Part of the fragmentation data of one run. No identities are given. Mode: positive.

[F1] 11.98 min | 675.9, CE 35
{"peak_mz": [580.8, 582.0, 561.7, 598.6, 658.5, 544.9, 599.6, 597.8, 579.3, 562.7, 487.8, 486.9], "abundance": [100, 35, 31, 23, 19, 13, 9, 8, 8, 6, 3, 2]}

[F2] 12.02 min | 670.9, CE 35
{"peak_mz": [577.1, 594.7, 652.9, 556.8, 576.3, 539.2, 492.9, 595.4, 533.1, 487.0, 337.2, 575.3, 600.2, 429.0], "abundance": [100, 28, 27, 15, 14, 14, 10, 10, 9, 7, 6, 6, 6, 5]}

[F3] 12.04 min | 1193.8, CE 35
{"peak_mz": [1099.8, 1078.9, 1174.9, 1117.3, 985.3, 1005.8, 1005.2, 965.5, 1175.7, 1098.6, 1056.3, 1007.0, 1176.6, 1079.9], "abundance": [100, 37, 30, 26, 17, 15, 11, 11, 11, 8, 7, 5, 4, 4]}

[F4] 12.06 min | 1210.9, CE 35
{"peak_mz": [1116.9, 1134.6, 950.9, 1022.8, 1116.2, 1044.9, 1040.7, 929.0, 1062.5, 1135.3, 1002.9, 1096.7, 968.1, 869.8], "abundance": [100, 23, 22, 20, 15, 9, 8, 7, 5, 5, 4, 4, 3, 2]}

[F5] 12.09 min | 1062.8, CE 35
{"peak_mz": [968.9, 874.9, 968.0, 930.8, 948.9, 836.7, 986.6, 854.9, 802.8], "abundance": [100, 39, 11, 10, 8, 7, 6, 4, 3]}

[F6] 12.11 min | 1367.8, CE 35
{"peak_mz": [1272.7, 1178.6, 1273.6, 1252.6, 1329.2, 1290.8, 1179.6, 1348.5, 1136.7, 1012.2, 1155.4, 1368.0, 1266.5, 1142.6], "abundance": [100, 18, 15, 8, 8, 5, 4, 4, 4, 4, 3, 3, 2, 2]}

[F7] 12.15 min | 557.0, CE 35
{"peak_mz": [539.8, 557.3], "abundance": [100, 3]}

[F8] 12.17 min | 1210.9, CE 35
{"peak_mz": [1116.8, 1116.2, 1134.5, 1022.8, 1044.8, 1096.2, 1097.0, 950.9, 928.9, 968.5, 1002.9, 972.6, 709.0, 1040.0], "abundance": [100, 35, 28, 19, 13, 8, 8, 5, 5, 3, 3, 3, 3, 3]}

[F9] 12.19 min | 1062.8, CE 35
{"peak_mz": [968.7, 875.0, 874.4, 930.9, 948.5, 986.5, 872.7, 854.8, 966.9, 836.9], "abundance": [100, 20, 12, 6, 4, 3, 3, 3, 2, 2]}

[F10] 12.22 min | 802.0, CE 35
{"peak_mz": [708.0, 688.1, 706.9, 687.0, 783.5, 784.6, 706.3, 616.1, 670.5, 370.9, 636.1, 724.8, 782.5, 541.9], "abundance": [100, 82, 60, 45, 44, 30, 30, 26, 23, 22, 20, 18, 18, 15]}

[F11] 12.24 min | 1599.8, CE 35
{"peak_mz": [1504.6, 1505.7, 1368.8, 1428.9, 1540.1, 1570.8, 1411.6, 1462.6, 1485.9, 1498.0, 1410.7, 1599.9, 1524.4], "abundance": [100, 83, 43, 24, 24, 24, 24, 19, 19, 17, 11, 10, 9]}

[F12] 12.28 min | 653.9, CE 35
{"peak_mz": [539.9, 559.2, 522.9, 654.3, 560.0, 498.8, 636.0, 633.9, 635.0, 557.3, 637.0, 576.1, 639.1, 261.4], "abundance": [100, 29, 20, 18, 15, 11, 8, 7, 7, 6, 6, 4, 3, 3]}

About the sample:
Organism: Homo sapiens
Mass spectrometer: Thermo LTQ XL
Fraction: gel slice P
Method: gel loaded with 2ug_Protein
Treatment: exercise on treadmill
Material: sweat
Sample: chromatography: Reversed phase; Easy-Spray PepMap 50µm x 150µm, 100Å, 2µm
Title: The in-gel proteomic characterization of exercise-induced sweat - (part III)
